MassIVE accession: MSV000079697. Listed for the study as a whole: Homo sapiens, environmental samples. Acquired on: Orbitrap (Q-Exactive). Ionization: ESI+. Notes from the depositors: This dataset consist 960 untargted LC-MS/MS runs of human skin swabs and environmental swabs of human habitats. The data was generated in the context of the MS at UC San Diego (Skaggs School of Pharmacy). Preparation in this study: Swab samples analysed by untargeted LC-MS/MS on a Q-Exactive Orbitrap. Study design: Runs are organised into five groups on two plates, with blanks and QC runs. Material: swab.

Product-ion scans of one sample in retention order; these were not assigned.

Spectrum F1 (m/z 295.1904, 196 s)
295.1932 58
277.1842 64
249.1100 46
209.1171 100
191.1094 46
167.1066 53
163.1116 41
155.1066 49
153.0910 59
149.0960 54
145.0497 43
133.1012 44
133.0647 60
133.0496 61
127.1118 62
127.0756 46
125.0962 81
125.0599 72
123.0805 51
123.0438 66
121.1028 50
120.0810 66
115.0393 70
111.0807 88
109.0651 85
107.0858 67
107.0496 46
99.0809 68
99.0444 90
97.0288 76
95.0859 62
95.0496 46
93.0704 54
87.0446 48
85.0290 55
81.0705 53

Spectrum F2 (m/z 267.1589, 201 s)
267.1619 100
249.1484 59
231.1378 38
209.1203 48
205.1223 37
191.1095 40
189.1301 33
167.1089 25
163.1116 30
151.1118 25
149.0962 41
145.1014 34
139.0753 26
137.0960 25
135.0806 51
133.1013 27
131.0856 25
127.0753 25
125.0977 35
123.0806 59
121.1028 42
121.0648 30
119.0857 33
111.0808 43
109.1015 24
109.0651 49
107.0858 52
105.0713 37
99.0445 73
97.0651 32
95.0859 47
95.0495 32
93.0703 51
85.0654 40
83.0498 26
81.0705 51

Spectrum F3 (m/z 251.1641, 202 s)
251.1680 73
235.1329 28
233.1538 51
215.1432 26
175.1116 50
173.1325 26
169.1225 38
158.9963 32
157.1014 29
155.1064 31
151.1117 41
149.0961 30
147.1168 29
135.0805 45
133.1013 66
131.0857 27
127.1119 33
125.0962 54
123.0806 67
121.1014 32
121.0650 26
119.0857 39
113.0599 46
111.0807 43
109.1014 32
109.0652 51
107.0858 73
107.0494 100
105.0702 48
99.0444 56
95.0859 66
95.0496 36
93.0703 62
85.0653 93
83.0497 29
81.0705 51

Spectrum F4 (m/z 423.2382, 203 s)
423.2370 100
351.2151 13
307.1567 8
183.1016 11
165.0931 14
163.1138 9
153.0911 18
149.0960 14
145.1030 10
141.0914 10
137.0614 9
135.0820 10
133.1026 9
131.0871 8
127.0759 11
125.0962 20
125.0601 10
123.0806 19
123.0437 23
121.1028 10
121.0664 8
119.0858 11
111.0809 17
109.0663 22
107.0858 15
105.0713 8
99.0819 9
99.0445 24
97.0652 10
95.0859 16
95.0497 20
93.0714 14
85.0662 13
83.0498 16
81.0705 14
79.0555 8

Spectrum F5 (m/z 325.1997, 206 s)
325.2032 73
307.1953 45
291.1995 45
289.1844 61
267.1590 51
209.1568 48
183.1017 67
165.0933 49
163.1117 49
163.0751 46
155.1066 48
153.0931 56
151.1117 48
149.0962 61
137.0979 57
137.0597 61
135.0805 66
133.1013 53
127.1119 61
127.0757 52
125.0963 72
123.0807 100
119.0857 49
111.0808 49
109.1016 53
109.0651 85
107.0859 74
99.0445 98
97.0653 51
95.0860 80
95.0495 51
93.0703 64
91.0547 90
86.0970 93
83.0498 63
81.0705 60

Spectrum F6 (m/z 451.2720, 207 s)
451.2697 100
433.2611 5
417.2582 2
393.2265 5
335.1821 6
309.1693 2
251.1254 4
245.1374 3
231.1216 3
227.1266 2
213.1116 4
175.0975 2
165.0904 2
153.0910 3
151.1120 2
151.0749 2
149.0961 2
139.0753 2
137.0960 2
137.0598 4
135.0802 2
127.0754 3
125.0961 5
123.0807 4
123.0439 3
111.0808 3
109.1015 2
109.0651 3
107.0859 4
105.0701 2
99.0445 4
95.0861 4
95.0497 3
93.0703 3
83.0861 2
81.0705 3

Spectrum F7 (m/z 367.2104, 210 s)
367.2092 100
349.2050 7
275.1998 6
251.1254 5
205.1255 5
183.1017 7
167.1070 6
165.0931 8
163.1118 7
161.0961 6
149.0960 8
147.1168 5
145.1013 6
137.0978 5
137.0595 5
135.0821 6
133.1029 6
125.0963 9
125.0598 7
123.0807 11
121.1013 6
119.0871 5
111.0807 8
109.0651 9
107.0858 12
105.0702 6
101.0601 5
99.0808 6
99.0445 17
97.0653 7
95.0860 11
95.0497 8
93.0704 9
83.0497 6
81.0705 10
79.0549 6

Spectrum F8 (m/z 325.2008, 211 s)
325.2041 85
307.1893 33
289.1845 44
249.1847 71
183.1015 38
165.0911 30
163.1116 100
155.1065 42
151.1137 36
149.0962 33
139.0755 29
137.0979 30
137.0597 47
135.0805 37
133.1031 31
127.1119 49
127.0756 33
125.0963 44
123.0807 60
121.1013 45
119.0858 36
111.0808 42
109.1015 34
109.0651 53
107.0858 59
105.0714 29
99.0809 31
99.0445 67
97.0652 50
95.0859 51
95.0497 33
93.0704 47
91.0547 33
85.0654 33
83.0498 44
81.0712 46

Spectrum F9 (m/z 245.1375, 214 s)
229.1468 6
227.1308 14
190.1153 8
189.1120 86
173.1195 6
171.1015 18
159.1188 4
155.1087 5
153.0911 9
147.1187 4
145.1027 4
143.1083 6
137.0961 6
135.0805 13
133.1028 4
126.0995 10
125.0962 100
124.0870 45
121.1013 6
119.0859 10
117.0547 7
111.0820 10
109.1015 21
109.0663 6
107.0859 25
98.1049 7
97.1016 79
95.0870 7
95.0505 5
93.0703 11
91.0556 4
86.0977 4
83.0861 24
83.0503 4
81.0705 15
79.0548 9

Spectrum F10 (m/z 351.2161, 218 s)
351.2198 100
333.2053 26
315.1944 15
293.1740 19
209.1169 18
195.1015 11
183.1016 22
167.1067 11
165.0908 10
163.1138 9
153.0930 11
149.0959 15
147.1168 14
145.1011 10
139.0756 9
137.0979 10
135.0804 12
133.1012 9
125.0962 20
125.0599 11
123.0806 16
121.1012 13
119.0856 13
111.0807 12
109.1015 12
109.0650 13
107.0859 19
105.0704 10
101.0601 13
99.0809 10
99.0445 27
95.0859 16
95.0495 9
93.0703 16
85.0661 10
81.0704 13

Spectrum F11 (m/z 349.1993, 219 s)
349.1983 100
333.2057 6
315.1958 3
293.1744 4
209.1167 4
205.1220 2
195.1013 3
189.1273 2
183.1016 5
175.0730 2
171.1190 2
167.1067 3
165.0931 3
163.1116 2
159.1189 2
149.0962 4
145.1009 3
137.0978 2
135.0805 4
133.1014 3
125.0962 5
123.0805 4
121.1013 3
119.0857 3
111.0807 3
109.1015 2
109.0651 3
107.0858 4
105.0703 2
101.0601 3
99.0445 6
95.0860 3
95.0495 2
93.0703 4
85.0653 2
81.0704 3

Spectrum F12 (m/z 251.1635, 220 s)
251.1627 100
233.1532 31
215.1432 16
209.1204 17
207.1410 14
193.1226 16
191.1429 16
175.1116 27
173.1324 18
169.1222 65
157.1012 16
151.1117 41
149.0961 18
147.1167 28
145.1012 17
135.0805 18
133.1012 67
125.0962 31
125.0598 18
123.1169 14
123.0806 42
121.1016 18
119.0856 21
113.0601 17
111.0806 39
109.1014 18
109.0651 28
107.0859 39
105.0702 26
99.0808 19
99.0445 27
97.0653 15
95.0859 31
93.0703 71
85.0653 34
81.0704 31

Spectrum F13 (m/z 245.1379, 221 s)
228.2321 13
227.1271 21
201.1511 8
190.1159 5
189.1120 50
173.1172 100
171.1014 12
159.1188 4
155.1065 33
153.0908 7
145.1026 5
143.1084 4
137.0978 4
135.0805 8
126.1011 5
125.0962 62
124.0870 31
121.1026 4
119.0872 8
117.0551 5
111.0819 5
109.1014 52
109.0662 3
107.0858 18
106.0866 10
102.0918 5
99.0454 4
97.1016 50
95.0861 8
93.0703 8
91.0555 4
88.0762 13
85.0662 3
83.0861 14
81.0704 8
79.0548 7

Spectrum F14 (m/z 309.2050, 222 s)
309.2090 54
292.1978 19
291.1947 71
223.1326 69
217.1466 17
206.1257 17
205.1221 100
193.1223 19
189.1144 16
187.1119 15
165.0909 15
163.1116 26
155.1065 21
153.0909 26
151.1116 16
149.0959 20
147.1166 16
145.1013 18
137.0960 21
135.0803 22
133.1013 15
127.1118 35
125.0962 51
123.0806 31
121.1012 15
119.0858 17
109.1014 19
109.0651 30
107.0858 35
99.0809 18
99.0445 76
97.1016 22
95.0859 19
93.0703 24
83.0497 21
81.0704 16

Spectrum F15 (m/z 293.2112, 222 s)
293.2154 82
277.1846 45
275.2050 81
209.1173 58
167.1067 48
163.1117 41
159.1169 61
155.1068 46
153.0910 44
151.1117 64
149.0961 89
147.1167 47
137.0961 47
135.1170 51
135.0806 47
133.1011 54
131.0856 43
127.1119 57
127.0754 72
125.0962 85
125.0601 49
123.0807 79
121.1014 63
119.0857 63
111.0808 55
109.1014 53
109.0651 69
107.0859 100
105.0703 50
99.0809 68
99.0444 78
97.0652 45
95.0860 86
95.0497 44
93.0704 75
81.0705 75

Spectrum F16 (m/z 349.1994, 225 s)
349.1984 100
333.2053 6
315.2002 4
293.1751 3
259.1769 3
209.1203 4
205.1223 3
189.1274 3
183.1037 3
175.0735 3
167.1070 3
165.0907 3
163.1116 3
163.0741 3
149.0959 4
147.1169 3
135.0803 3
133.1012 3
127.0754 3
125.0961 8
125.0599 3
123.0806 5
121.1028 4
119.0856 3
111.0807 3
109.1016 3
109.0651 5
107.0859 5
101.0602 3
99.0445 8
97.0653 3
95.0860 5
95.0495 3
93.0703 4
85.0653 3
81.0704 3

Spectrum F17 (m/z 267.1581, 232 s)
267.1564 100
251.1639 5
249.1845 5
249.1480 10
233.1533 6
231.1378 9
209.1168 12
191.1066 5
167.1066 6
163.1118 6
149.1326 6
149.0962 6
147.1168 6
145.1010 6
139.1116 7
135.1169 10
135.0804 6
133.1012 8
125.0963 6
123.0806 10
121.1013 10
119.0858 7
111.0808 8
109.1016 8
109.0650 9
107.0859 13
105.0702 6
99.0809 6
99.0444 13
97.0652 7
95.0860 11
95.0497 7
93.0704 11
85.0661 7
81.0704 12
79.0549 5

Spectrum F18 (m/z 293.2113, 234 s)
293.2154 89
277.2206 60
277.1848 35
275.2050 86
233.1325 100
163.1116 38
155.1085 34
151.1118 72
149.0961 55
147.1169 45
145.1011 37
137.0978 43
135.1185 36
133.1012 56
131.0856 35
127.1118 49
127.0754 35
125.0962 56
123.0805 69
121.1013 65
119.0871 54
117.0701 54
109.1015 61
109.0663 47
107.0858 83
105.0703 75
99.0808 51
99.0445 64
97.0652 35
95.0859 92
95.0495 39
93.0704 75
91.0547 74
85.0654 34
83.0869 35
81.0705 74

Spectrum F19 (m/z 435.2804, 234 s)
435.2774 100
417.2716 3
377.2296 8
293.1385 2
227.1267 4
209.0804 6
183.1033 2
181.0857 3
181.0496 5
177.0542 5
167.1072 3
167.0701 6
165.0908 3
153.0907 5
149.0963 3
149.0595 5
147.1168 3
135.0804 3
133.1012 4
127.0766 2
125.0963 6
123.0805 4
121.1016 4
121.0651 3
119.0859 3
111.0808 3
109.1015 4
109.0650 4
107.0858 5
105.0703 3
99.0446 4
97.0653 3
95.0860 5
95.0496 3
93.0703 5
81.0704 5

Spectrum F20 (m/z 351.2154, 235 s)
351.2202 100
333.2100 12
315.1998 7
209.1168 8
183.1042 8
167.1064 7
165.0908 11
163.1115 8
159.1171 7
153.0910 9
149.0963 8
147.1187 8
145.1014 8
141.0927 7
137.0978 7
135.1173 7
135.0806 10
133.1014 8
125.0963 15
123.0820 14
121.1014 11
121.0665 7
119.0857 12
111.0807 9
109.1014 9
109.0651 13
107.0859 16
105.0702 8
99.0809 7
99.0445 16
97.0662 8
95.0860 15
95.0506 9
93.0704 13
85.0662 10
81.0705 13

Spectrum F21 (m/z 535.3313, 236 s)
535.3284 100
519.3320 3
517.3182 6
477.2880 4
419.2416 5
379.2085 4
335.1830 4
309.1655 6
251.1252 4
227.1275 4
167.0698 3
163.1109 3
153.0922 3
151.0760 3
149.0963 4
143.1066 3
137.0599 7
135.0816 3
133.1010 3
127.0765 3
125.0962 7
123.0804 4
121.1011 3
119.0856 3
111.0807 4
109.1015 3
109.0651 5
107.0860 5
99.0443 3
97.1016 3
97.0652 4
95.0860 5
95.0495 3
93.0702 4
83.0497 3
81.0707 3

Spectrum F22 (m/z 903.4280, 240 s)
473.2054 3
472.1935 27
472.1324 1
471.1900 100
471.0942 3
415.1711 2
319.1060 5
302.0993 3
301.0956 26
301.0648 1
283.0902 8
263.0800 17
246.0767 2
245.1413 2
245.0694 24
245.0465 1
241.0791 3
227.1311 2
227.0589 5
137.0614 2
125.0970 1
95.0499 1
83.0506 2
81.0348 3
79.0553 1

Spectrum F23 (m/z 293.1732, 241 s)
293.1775 100
277.1839 27
275.2049 45
275.1682 29
183.1005 27
165.0908 24
163.1116 27
159.1168 35
155.1065 28
151.1116 43
149.0960 47
147.1167 41
145.1031 27
137.0962 29
135.1169 29
135.0805 33
133.1012 43
127.1119 36
125.0962 42
125.0599 24
123.0805 58
123.0419 38
121.1013 40
119.0857 39
111.0807 37
109.1014 39
109.0650 37
107.0859 71
105.0702 33
99.0808 44
99.0444 57
97.0652 31
95.0859 64
95.0496 27
93.0703 68
81.0705 45

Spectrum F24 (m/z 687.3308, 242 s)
473.2005 3
472.2532 17
472.1997 20
471.2434 52
471.1974 89
471.0968 5
415.1721 3
319.1059 8
302.0992 8
301.0956 37
292.1147 6
291.1111 48
283.0849 9
274.1039 10
273.1007 100
273.0732 5
264.0874 4
263.0803 25
255.0947 7
246.0778 4
245.0694 45
241.0783 4
227.1276 6
227.0588 13
167.1089 3
167.0718 3
149.0979 3
137.0613 3
125.0965 6
123.0820 4
119.0871 3
109.0662 3
107.0869 4
95.0869 3
95.0505 4
93.0713 4

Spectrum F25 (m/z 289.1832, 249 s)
289.1865 4
273.1906 4
272.1757 21
271.1774 100
253.1617 15
244.1330 5
227.1313 5
207.1778 4
190.1703 6
189.1668 39
163.1142 4
161.1349 5
147.1189 17
145.1032 4
137.0980 5
135.1187 5
133.1031 18
125.0980 4
123.1187 5
123.0822 5
122.1064 4
121.1030 35
119.0873 12
111.0822 16
109.1029 25
107.0872 24
105.0716 11
97.1028 7
97.0665 4
95.0871 24
93.0715 21
91.0558 28
85.0663 6
83.0870 7
81.0713 21
79.0557 9

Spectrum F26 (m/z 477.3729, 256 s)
477.3714 16
241.2351 19
240.2319 100
239.1486 3
238.1467 16
183.1742 2
125.0960 2
109.1014 2
102.0917 2
95.0859 2

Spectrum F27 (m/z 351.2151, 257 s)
351.2140 100
335.2213 11
333.2056 21
167.1090 10
165.0911 12
163.1118 13
156.0766 14
151.1114 15
151.0752 10
149.0961 17
147.1168 13
145.1017 11
139.0753 10
135.1169 12
135.0810 12
133.1013 16
127.1120 10
127.0756 10
125.0976 18
123.0808 15
121.1014 21
119.0857 15
111.0806 15
110.0718 12
109.1014 18
109.0651 14
107.0859 29
105.0702 14
99.0808 14
99.0444 29
95.0860 32
95.0506 15
93.0704 29
85.0662 14
83.0860 10
81.0704 20

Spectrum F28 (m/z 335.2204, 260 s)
335.2249 100
317.2155 4
291.2011 3
273.1875 5
165.0929 2
163.1141 3
159.1191 2
151.1136 4
151.0774 2
149.0961 4
147.1187 3
147.0821 2
137.0979 2
135.1173 3
135.0803 3
133.1012 4
127.0756 4
125.0963 6
123.0807 4
121.1028 4
121.0664 2
119.0871 4
111.0807 3
109.1014 4
109.0650 4
107.0861 6
105.0703 3
99.0818 2
99.0444 3
97.0661 3
95.0859 7
95.0496 4
93.0704 4
85.0653 4
81.0704 5
79.0556 2

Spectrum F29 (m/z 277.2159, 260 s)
259.2053 13
237.0906 40
233.1326 39
225.0911 15
191.0881 13
177.1635 28
171.1378 47
155.0859 13
149.1325 28
149.0232 18
147.1168 14
145.1010 14
135.1168 34
133.1013 23
133.0649 18
132.0569 70
131.0871 15
131.0492 100
125.0962 18
123.0806 22
121.1013 43
119.0856 23
117.0700 32
109.1014 29
109.0651 28
107.0859 43
107.0495 41
105.0702 44
103.0557 14
99.0808 14
99.0444 17
95.0859 48
93.0703 38
91.0547 42
81.0704 40
79.0548 15

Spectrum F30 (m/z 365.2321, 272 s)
365.2365 100
291.2003 18
271.1729 8
179.1091 9
165.0931 8
163.1123 10
161.0983 11
159.1189 8
153.0930 8
151.1122 13
149.0979 13
147.1187 10
145.1027 8
137.0977 9
135.1183 8
135.0804 13
133.1015 13
125.0962 14
123.0806 21
121.1027 15
121.0665 8
119.0869 8
111.0805 12
109.1026 14
109.0653 12
107.0859 21
105.0703 10
99.0808 12
99.0453 13
97.0651 13
95.0860 22
95.0497 13
93.0703 17
85.0661 12
81.0705 16
79.0547 11

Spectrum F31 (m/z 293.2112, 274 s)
293.2154 96
277.2202 45
277.1842 43
275.1998 89
177.1635 72
177.1276 37
163.1115 36
159.1167 35
151.1116 83
149.1322 31
149.0960 59
147.1167 38
145.1012 38
137.0961 40
135.1169 42
133.1013 48
131.0855 29
125.0961 81
123.0806 51
121.1013 71
119.0856 47
111.0807 31
109.1015 62
109.0651 34
107.0858 100
105.0702 32
99.0808 41
99.0445 37
97.0652 30
95.0859 87
95.0496 60
93.0703 58
91.0547 32
83.0860 35
81.0704 78
79.0548 37

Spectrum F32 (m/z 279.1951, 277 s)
263.2047 29
261.1892 31
195.1022 29
183.1038 28
165.0911 34
163.1117 35
159.1167 25
151.1118 34
151.0754 25
149.1325 47
149.0961 24
149.0233 48
147.1169 30
137.0962 35
135.1168 56
133.1013 40
133.0649 44
127.1120 65
125.0598 95
123.1170 28
123.0807 29
121.1013 59
119.0872 37
111.1171 52
111.0808 31
109.1015 84
109.0652 48
107.0859 67
105.0702 45
99.0808 41
97.0652 32
95.0860 100
95.0506 25
93.0704 66
91.0557 28
81.0705 81

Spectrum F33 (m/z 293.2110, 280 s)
293.2153 100
277.2202 42
277.1843 32
275.2003 65
177.1273 39
173.1195 30
165.0910 27
163.1117 51
161.0959 31
159.1168 32
155.1066 26
151.1117 92
149.0961 41
147.1187 28
137.0962 42
135.1168 37
133.1012 54
131.0873 27
125.0962 36
123.0806 41
121.1014 50
119.0857 46
111.0807 38
109.1014 58
109.0651 31
107.0858 59
107.0495 30
105.0703 37
99.0809 49
95.0860 81
95.0496 57
93.0703 58
91.0547 30
83.0869 32
81.0704 62
79.0548 31

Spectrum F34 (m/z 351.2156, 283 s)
351.2144 100
335.2217 6
333.2115 7
291.1936 7
289.1842 9
287.2079 14
230.1403 7
193.1222 8
167.1089 6
163.1138 8
159.1170 8
151.1117 10
149.0960 7
147.1168 7
137.0963 8
135.0808 8
133.1012 9
125.0963 13
123.0806 11
121.1013 11
121.0652 8
119.0857 11
111.0809 9
109.1015 10
109.0652 9
107.0859 18
105.0703 10
99.0809 8
99.0444 10
97.1015 8
97.0651 7
95.0870 15
95.0496 7
93.0704 13
81.0704 15
79.0550 7

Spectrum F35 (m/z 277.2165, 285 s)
277.2206 100
259.2050 24
233.1328 40
173.1350 17
163.1138 21
161.1326 25
161.0961 19
159.1168 23
151.1117 26
149.1324 31
149.0981 25
149.0234 38
147.1168 30
145.1012 25
139.1118 18
137.0961 19
135.1169 41
133.1012 37
123.1170 21
123.0808 26
121.1014 58
119.0857 40
117.0702 29
111.1173 17
111.0808 20
109.1015 50
109.0651 30
107.0859 56
105.0702 56
99.0808 25
95.0860 71
93.0704 63
91.0547 44
83.0869 17
81.0705 60
79.0549 33

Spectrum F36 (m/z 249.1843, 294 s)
249.1835 100
233.1571 10
231.1742 29
213.1672 11
193.1221 12
189.1637 40
179.1068 14
175.1118 13
165.0909 27
161.0959 32
151.1117 11
149.1323 10
149.0963 11
147.1168 24
147.0804 38
145.1030 12
135.1168 18
135.0805 24
133.1012 38
131.0857 13
123.1169 13
123.0805 11
121.1013 27
119.0857 57
109.1014 26
109.0652 9
107.0859 27
105.0702 48
99.0445 9
95.0860 38
95.0496 11
93.0704 34
91.0547 24
85.0653 9
81.0705 58
79.0548 26

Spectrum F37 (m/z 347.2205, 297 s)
347.2244 78
193.1221 37
191.1062 42
159.1189 32
149.1323 33
149.0979 41
147.1168 49
145.1012 40
143.1086 36
139.1132 32
137.0961 35
137.0598 56
135.1167 35
135.0804 79
133.1015 52
131.0858 35
125.0963 85
123.1172 34
123.0806 53
121.1013 72
121.0664 32
119.0872 54
111.0807 40
109.1014 83
109.0652 51
107.0860 85
105.0701 49
99.0819 40
99.0456 49
97.1015 39
97.0662 45
95.0860 100
95.0497 43
93.0703 79
81.0712 82
79.0548 34

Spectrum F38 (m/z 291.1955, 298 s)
291.1994 100
275.2047 36
274.1885 17
273.1852 42
193.1224 24
187.1116 37
177.1273 21
175.1142 18
163.1114 25
162.0914 27
151.1116 66
149.0959 28
147.1170 17
145.1011 24
137.0959 20
135.1169 19
135.0804 28
133.1011 26
131.0854 25
127.1119 40
123.0806 26
121.1013 28
119.0858 27
109.1014 32
109.0651 30
107.0858 37
105.0701 26
99.0808 42
99.0444 19
97.0653 18
95.0860 42
95.0495 34
93.0703 34
85.0653 20
81.0704 36
79.0548 20

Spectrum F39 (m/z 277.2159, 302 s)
261.2214 21
261.1885 24
233.1355 20
203.1795 23
181.1248 21
163.1117 25
161.1325 22
159.1166 28
151.1116 35
149.1325 33
149.0962 26
149.0254 44
147.1168 41
145.1012 29
135.1168 47
135.0804 24
133.1013 44
131.0857 24
123.1170 25
123.0806 30
121.1013 63
119.0857 59
111.0807 22
109.1014 61
109.0650 29
107.0859 71
105.0702 45
99.0809 27
99.0444 21
97.0651 20
95.0859 100
95.0497 20
93.0704 79
91.0548 31
81.0704 88
79.0548 28

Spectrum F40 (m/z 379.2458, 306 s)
379.2455 100
338.1075 9
209.1169 15
189.1272 4
173.1326 4
163.1118 6
153.0930 5
151.1118 7
149.1323 6
149.0962 7
147.1169 6
145.1011 5
137.0961 4
135.1169 7
135.0807 4
133.1011 6
125.0962 13
125.0597 5
123.0806 7
121.1013 10
119.0871 6
111.0806 6
109.1015 10
109.0651 8
107.0858 13
105.0702 5
99.0809 7
99.0444 7
97.0653 6
95.0860 13
95.0496 5
93.0703 11
89.0603 6
85.1017 4
85.0653 6
81.0705 11
